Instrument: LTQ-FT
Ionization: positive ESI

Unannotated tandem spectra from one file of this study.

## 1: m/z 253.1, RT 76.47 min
TALL [> 30 %]	150.9, 253.1
MEDIUM [5–30 %]	129.1, 235.1, 238.1
SHORT [≤ 5 %]	123.0, 135.2, 154.9, 165.1, 183.1, 184.7, 197.3, 217.2, 225.1

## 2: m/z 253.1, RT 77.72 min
TALL [> 30 %]	151.0, 253.1
MEDIUM [5–30 %]	129.0, 197.1, 217.2, 225.1, 235.2, 238.2
SHORT [≤ 5 %]	109.0, 121.0, 135.3, 141.1, 153.1, 157.1, 171.0, 175.0, 179.0, 189.5, 211.2

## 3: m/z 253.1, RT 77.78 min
TALL [> 30 %]	150.9, 253.1
MEDIUM [5–30 %]	129.0, 217.3, 235.2, 238.1
SHORT [≤ 5 %]	111.0, 119.1, 121.0, 133.1, 152.0, 161.1, 167.1, 179.1, 185.1, 197.1, 211.2, 225.2, 239.1

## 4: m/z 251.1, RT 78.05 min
TALL [> 30 %]	251.1
SHORT [≤ 5 %]	97.0, 193.9, 207.1, 208.0, 209.2, 221.9, 223.1, 233.2

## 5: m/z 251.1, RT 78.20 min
TALL [> 30 %]	251.1
SHORT [≤ 5 %]	105.0, 173.0, 181.0, 207.1, 207.9, 209.2, 221.8, 223.0, 223.7, 233.2

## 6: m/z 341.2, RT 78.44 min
TALL [> 30 %]	323.2
SHORT [≤ 5 %]	109.0, 121.0, 135.1, 247.2, 305.2

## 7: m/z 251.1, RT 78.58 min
TALL [> 30 %]	251.1
SHORT [≤ 5 %]	182.2, 183.0, 208.1, 209.2, 214.9, 222.2, 223.1, 231.1, 233.3

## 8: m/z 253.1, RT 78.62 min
TALL [> 30 %]	151.0, 253.1
MEDIUM [5–30 %]	217.2, 225.1, 235.2, 238.1
SHORT [≤ 5 %]	78.9, 107.0, 123.0, 129.0, 135.0, 152.1, 160.9, 165.0, 167.0, 174.9, 176.9, 179.1, 182.0, 197.1, 209.3

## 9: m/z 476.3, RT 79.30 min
TALL [> 30 %]	279.3

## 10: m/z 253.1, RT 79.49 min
TALL [> 30 %]	151.0, 253.1
MEDIUM [5–30 %]	197.0, 225.2, 235.2
SHORT [≤ 5 %]	81.1, 95.0, 128.9, 135.0, 141.0, 148.9, 152.1, 165.0, 166.8, 169.1, 175.1, 179.2, 207.2, 210.0, 211.1, 217.3, 238.1

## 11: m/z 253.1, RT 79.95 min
TALL [> 30 %]	151.0, 253.1
MEDIUM [5–30 %]	217.2, 225.1, 235.2, 238.1
SHORT [≤ 5 %]	80.9, 123.0, 129.0, 151.9, 164.9, 169.1, 183.2, 193.0, 197.0, 207.2, 209.1, 211.3, 224.1, 251.1

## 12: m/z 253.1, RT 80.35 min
TALL [> 30 %]	150.9, 253.1
MEDIUM [5–30 %]	217.2, 225.2, 235.2, 238.1
SHORT [≤ 5 %]	94.9, 120.9, 123.1, 129.0, 134.8, 152.0, 155.1, 166.8, 179.1, 185.2, 189.1, 197.0, 207.0

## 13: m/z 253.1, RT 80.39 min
TALL [> 30 %]	151.0, 253.1
MEDIUM [5–30 %]	167.0, 217.3, 225.2, 235.3, 238.0
SHORT [≤ 5 %]	102.9, 108.9, 129.0, 141.0, 152.0, 168.9, 171.1, 175.0, 177.0, 183.0, 185.0, 197.3, 207.0, 211.1, 239.1

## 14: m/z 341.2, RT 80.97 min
TALL [> 30 %]	323.2
MEDIUM [5–30 %]	247.3
SHORT [≤ 5 %]	120.9, 135.1

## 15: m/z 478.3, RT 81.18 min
TALL [> 30 %]	337.3, 460.2
SHORT [≤ 5 %]	263.2, 417.0

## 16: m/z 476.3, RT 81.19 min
TALL [> 30 %]	279.3

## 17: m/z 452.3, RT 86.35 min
TALL [> 30 %]	255.2

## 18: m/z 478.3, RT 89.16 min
TALL [> 30 %]	281.4

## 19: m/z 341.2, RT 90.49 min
TALL [> 30 %]	323.2
MEDIUM [5–30 %]	228.1, 229.1, 247.1
SHORT [≤ 5 %]	305.3

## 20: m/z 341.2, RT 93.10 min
TALL [> 30 %]	323.2
MEDIUM [5–30 %]	121.0, 135.1, 143.0, 169.0, 173.0, 229.1, 247.1, 305.3
SHORT [≤ 5 %]	106.9, 159.0

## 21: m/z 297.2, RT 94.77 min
TALL [> 30 %]	279.2
MEDIUM [5–30 %]	139.0, 197.0, 237.3, 239.1
SHORT [≤ 5 %]	221.2, 261.2

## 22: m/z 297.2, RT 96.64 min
TALL [> 30 %]	279.2
MEDIUM [5–30 %]	139.0, 197.0, 239.2
SHORT [≤ 5 %]	211.2, 221.2, 251.1, 253.3, 255.2
